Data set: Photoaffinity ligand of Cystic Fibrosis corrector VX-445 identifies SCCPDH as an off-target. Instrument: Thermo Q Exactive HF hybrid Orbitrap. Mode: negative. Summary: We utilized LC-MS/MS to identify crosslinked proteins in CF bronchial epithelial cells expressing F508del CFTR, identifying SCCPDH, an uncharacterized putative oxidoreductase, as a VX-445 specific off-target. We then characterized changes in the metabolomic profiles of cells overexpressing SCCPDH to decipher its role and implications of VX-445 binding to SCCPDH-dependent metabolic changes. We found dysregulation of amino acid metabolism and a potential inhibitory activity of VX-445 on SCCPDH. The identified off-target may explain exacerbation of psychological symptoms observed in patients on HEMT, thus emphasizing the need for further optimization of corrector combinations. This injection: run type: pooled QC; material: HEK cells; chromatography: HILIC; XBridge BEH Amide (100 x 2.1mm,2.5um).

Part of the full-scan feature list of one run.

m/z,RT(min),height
920.246,8.26,5.2e4
635.143,8.28,1.8e5
134.017,8.28,3.9e4
474.059,8.28,3.5e4
406.002,8.28,3.1e4
942.228,8.28,3.0e4
476.075,8.29,8.4e4
667.080,8.29,6.6e4
202.997,8.29,6.4e4
235.004,8.29,6.2e4
131.045,8.29,3.6e4
168.981,8.29,3.6e4
254.078,8.29,3.3e4
389.006,8.29,3.0e4
231.931,8.30,1.8e5
76.520,8.30,1.5e5
447.005,8.30,7.5e4
225.051,8.30,7.0e4
76.522,8.30,6.8e4
288.066,8.30,6.6e4
267.010,8.30,6.6e4
187.941,8.30,5.8e4
111.008,8.30,5.1e4
252.994,8.30,4.4e4
152.996,8.30,4.2e4
303.351,8.30,4.2e4
120.993,8.30,3.6e4
299.016,8.30,3.5e4
188.981,8.30,3.3e4
431.015,8.30,3.3e4
463.022,8.30,3.2e4
404.054,8.30,1.7e5
359.996,8.30,1.0e5
146.938,8.30,7.2e4
166.974,8.30,6.5e4
367.003,8.30,5.2e4
185.006,8.30,3.5e4
390.029,8.30,3.5e4
333.000,8.30,3.3e4
99.009,8.30,3.3e4
210.088,8.30,3.1e4
363.028,8.30,3.1e4
344.032,8.30,3.0e4
481.013,8.30,2.9e4
426.036,8.30,2.9e4
689.062,8.30,2.8e4
351.070,8.31,1.8e5
167.997,8.31,1.8e5
302.052,8.31,1.6e5
153.000,8.31,8.9e4
700.157,8.31,8.4e4
115.003,8.31,5.4e4
349.013,8.31,4.8e4
114.055,8.31,3.9e4
331.022,8.31,3.6e4
141.019,8.31,3.4e4
302.991,8.31,3.4e4
328.990,8.31,3.2e4
449.006,8.31,3.0e4
479.017,8.31,2.7e4
87.009,8.32,1.0e5
249.055,8.32,9.1e4
102.056,8.32,8.0e4
572.258,8.32,7.8e4
367.105,8.32,7.2e4
317.006,8.32,5.4e4
247.093,8.32,4.7e4
291.049,8.32,4.5e4
652.212,8.32,4.2e4
261.003,8.32,4.0e4
396.046,8.32,3.7e4
417.000,8.32,2.9e4
75.009,8.32,2.9e4
159.077,8.32,2.8e4
277.033,8.33,1.4e5
168.990,8.33,1.0e5
175.072,8.33,8.4e4
135.029,8.33,7.7e4
125.024,8.33,6.5e4
675.122,8.33,6.2e4
110.984,8.33,5.8e4
374.114,8.33,5.7e4
116.928,8.33,5.7e4
101.024,8.33,5.0e4
86.515,8.33,4.1e4
211.006,8.33,3.7e4
311.000,8.33,3.4e4
147.048,8.33,3.3e4
217.013,8.33,3.0e4
240.051,8.33,2.7e4
229.083,8.34,1.0e5
308.098,8.34,1.0e5
185.056,8.34,7.9e4
242.052,8.34,6.4e4
390.870,8.34,4.5e4
445.981,8.34,4.2e4
273.979,8.34,4.0e4
145.061,8.34,4.0e4
96.960,8.34,3.4e4
192.023,8.34,3.3e4
343.006,8.34,3.2e4
384.994,8.34,2.9e4
128.996,8.34,2.9e4
114.055,8.36,8.2e4
193.035,8.36,7.6e4
201.135,8.36,5.8e4
216.099,8.36,4.9e4
598.247,8.36,3.1e4
693.120,8.37,1.6e5
293.081,8.37,1.5e5
132.029,8.37,1.3e5
233.078,8.37,1.2e5
444.033,8.37,9.2e4
518.069,8.37,8.3e4
409.067,8.37,4.6e4
381.019,8.37,4.3e4
688.173,8.37,3.1e4
482.031,8.38,4.4e4
466.015,8.38,3.8e4
220.988,8.38,3.6e4
387.115,8.40,4.4e4
225.019,8.40,3.4e4
495.044,8.40,3.0e4
670.093,8.41,8.5e4
106.040,8.41,7.8e4
630.114,8.41,2.9e4
91.030,8.41,2.8e4
647.066,8.43,4.4e4
391.017,8.43,4.2e4
236.023,8.45,1.2e5
88.040,8.45,8.6e4
404.053,8.54,2.8e4
421.006,8.55,1.4e5
595.950,8.55,3.3e4
229.067,8.55,3.2e4
497.972,8.55,2.8e4
444.033,8.56,7.3e4
475.989,8.57,1.3e5
164.956,8.58,5.6e4
693.927,8.58,4.4e4
132.867,8.59,1.3e5
280.036,8.59,1.1e5
158.925,8.61,2.0e5
488.877,8.61,1.5e5
573.967,8.61,1.1e5
196.894,8.61,5.1e4
112.985,8.62,2.0e5
510.860,8.62,1.2e5
216.928,8.62,1.2e5
671.945,8.62,6.0e4
586.855,8.62,5.6e4
378.013,8.62,5.3e4
769.922,8.62,4.2e4
706.815,8.62,3.8e4
268.983,8.62,3.6e4
80.963,8.62,3.1e4
314.905,8.63,1.9e5
259.022,8.63,7.0e4
542.797,8.63,4.7e4
804.791,8.63,2.7e4
444.820,8.64,7.8e4
608.837,8.64,6.6e4
791.904,8.64,3.7e4
445.017,8.67,1.0e5
132.867,8.68,1.3e5
532.842,8.70,5.0e4
630.819,8.70,3.7e4
112.985,8.71,2.1e5
133.013,8.72,1.8e5
411.021,8.72,9.7e4
128.035,8.73,7.8e4
90.010,8.73,5.7e4
198.917,8.74,3.0e4
313.044,8.74,1.9e5
152.002,8.74,4.1e4
275.089,8.75,6.4e4
434.865,8.75,4.1e4
326.989,8.78,9.5e4
211.001,8.78,5.0e4
219.062,8.80,5.9e4
132.029,8.81,6.0e4
128.035,8.82,5.3e4
318.077,8.82,2.9e4
133.013,8.84,2.1e5
289.982,8.84,4.1e4
291.943,8.84,2.1e5
293.939,8.85,9.0e4
343.915,8.85,3.6e4
246.073,8.88,7.3e4
133.013,8.89,2.1e5
426.012,8.90,5.5e4
419.108,8.91,4.1e4
321.130,8.92,1.1e5
132.867,8.92,1.6e5
253.050,8.92,3.6e4
174.040,8.96,6.9e4
273.038,8.97,7.1e4
133.013,8.99,2.0e5
398.026,8.99,8.1e4
132.867,8.99,1.5e5
